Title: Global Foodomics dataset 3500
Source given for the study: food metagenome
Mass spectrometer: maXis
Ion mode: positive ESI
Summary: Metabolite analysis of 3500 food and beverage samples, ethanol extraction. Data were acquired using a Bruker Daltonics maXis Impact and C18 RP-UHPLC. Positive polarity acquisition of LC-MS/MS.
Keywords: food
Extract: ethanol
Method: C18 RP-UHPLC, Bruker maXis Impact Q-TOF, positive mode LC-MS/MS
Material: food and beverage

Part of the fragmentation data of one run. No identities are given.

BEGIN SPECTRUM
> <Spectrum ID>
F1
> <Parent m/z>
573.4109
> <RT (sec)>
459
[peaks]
89.0618 | 41 / 121.0674 | 39 / 133.0887 | 73 / 147.0830 | 21 / 149.0997 | 15
163.1146 | 10 / 165.0945 | 32 / 177.1164 | 27 / 209.1213 | 11 / 247.2108 | 100
248.2148 | 22 / 291.2373 | 75 / 292.2422 | 17 / 529.3804 | 11
END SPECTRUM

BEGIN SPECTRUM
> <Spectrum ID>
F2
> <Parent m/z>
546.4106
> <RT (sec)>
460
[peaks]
89.0622 | 34 / 121.0673 | 44 / 133.0887 | 72 / 147.0836 | 22 / 149.0988 | 12
165.0947 | 43 / 177.1160 | 25 / 209.1213 | 18 / 247.2107 | 100 / 248.2137 | 18
291.2377 | 81 / 292.2410 | 18 / 403.2406 | 30 / 529.3845 | 27
END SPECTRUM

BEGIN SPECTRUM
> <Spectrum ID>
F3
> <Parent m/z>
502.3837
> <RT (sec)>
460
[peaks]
89.0621 | 35 / 121.0673 | 70 / 133.0886 | 56 / 147.0834 | 22 / 165.0942 | 61
177.1162 | 21 / 209.1209 | 21 / 247.2106 | 100 / 248.2135 | 21 / 291.2375 | 68
292.2416 | 18 / 359.2134 | 45 / 360.2167 | 10 / 485.3579 | 16
END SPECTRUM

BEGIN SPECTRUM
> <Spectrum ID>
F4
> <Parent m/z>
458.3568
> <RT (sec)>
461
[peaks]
89.0623 | 33 / 121.0675 | 100 / 133.0889 | 48 / 147.0833 | 26 / 165.0942 | 76
177.1176 | 12 / 209.1211 | 23 / 247.2104 | 89 / 248.2146 | 17 / 291.2379 | 43
292.2432 | 10 / 315.1859 | 68 / 316.1903 | 14 / 441.3314 | 10
END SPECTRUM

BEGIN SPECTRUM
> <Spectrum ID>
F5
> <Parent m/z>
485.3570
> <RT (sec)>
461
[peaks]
89.0624 | 41 / 121.0671 | 97 / 133.0885 | 42 / 135.0829 | 15 / 147.0835 | 27
149.0978 | 17 / 163.1140 | 17 / 165.0939 | 36 / 177.1152 | 16 / 247.2110 | 100
248.2132 | 17 / 291.2373 | 36 / 315.1848 | 11 / 359.2153 | 12
END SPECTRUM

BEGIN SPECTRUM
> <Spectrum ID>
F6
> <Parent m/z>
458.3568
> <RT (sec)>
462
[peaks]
89.0623 | 36 / 121.0674 | 100 / 133.0885 | 51 / 147.0834 | 27 / 149.0987 | 16
165.0945 | 70 / 209.1223 | 27 / 247.2112 | 81 / 248.2135 | 19 / 291.2373 | 44
292.2414 | 13 / 315.1866 | 70 / 316.1900 | 12 / 441.3260 | 13
END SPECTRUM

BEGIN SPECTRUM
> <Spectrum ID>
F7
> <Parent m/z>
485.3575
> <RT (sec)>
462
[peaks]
89.0621 | 58 / 121.0669 | 100 / 133.0883 | 86 / 135.0829 | 19 / 147.0838 | 27
149.0994 | 29 / 163.1149 | 20 / 165.0940 | 46 / 166.0961 | 19 / 177.1172 | 31
209.1213 | 13 / 247.2097 | 83 / 248.2133 | 32 / 291.2385 | 45
END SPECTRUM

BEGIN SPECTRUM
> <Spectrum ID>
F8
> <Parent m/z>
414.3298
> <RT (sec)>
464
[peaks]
89.0623 | 12 / 121.0660 | 100 / 122.0703 | 7 / 133.0863 | 13 / 135.0836 | 8
147.0829 | 9 / 149.1013 | 10 / 165.0952 | 42 / 177.1180 | 6 / 184.0748 | 13
209.1260 | 6 / 247.2120 | 16 / 271.1581 | 39 / 291.2379 | 7
END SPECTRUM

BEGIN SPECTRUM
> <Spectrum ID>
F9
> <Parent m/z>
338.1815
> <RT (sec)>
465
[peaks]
105.0367 | 35 / 106.0400 | 2 / 159.1080 | 9 / 160.1133 | 2 / 173.0863 | 4
187.1042 | 6 / 188.1107 | 100 / 189.1141 | 15 / 202.1289 | 1 / 216.1427 | 67
217.1454 | 10 / 218.1218 | 12 / 219.1241 | 2 / 338.1824 | 1
END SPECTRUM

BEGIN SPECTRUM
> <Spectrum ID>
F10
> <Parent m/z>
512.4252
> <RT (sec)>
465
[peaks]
89.0619 | 55 / 90.0651 | 7 / 133.0888 | 100 / 134.0910 | 13 / 177.1167 | 40
195.1245 | 8 / 221.1461 | 8 / 239.1545 | 7 / 283.1809 | 22 / 327.2068 | 63
328.2080 | 11 / 341.3095 | 6 / 509.3474 | 91 / 510.3500 | 26
END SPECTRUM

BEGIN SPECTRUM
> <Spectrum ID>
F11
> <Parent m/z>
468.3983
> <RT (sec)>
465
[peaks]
89.0626 | 65 / 133.0884 | 100 / 134.0922 | 9 / 177.1159 | 35 / 195.1297 | 13
221.1420 | 5 / 239.1527 | 13 / 283.1800 | 52 / 464.3266 | 5 / 465.3175 | 67
466.3217 | 14
END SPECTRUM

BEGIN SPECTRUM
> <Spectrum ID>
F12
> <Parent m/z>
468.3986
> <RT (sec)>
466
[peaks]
85.1001 | 8 / 89.0617 | 70 / 133.0886 | 100 / 134.0957 | 11 / 177.1158 | 29
283.1772 | 54 / 451.2234 | 8 / 465.3188 | 73 / 466.3255 | 17
END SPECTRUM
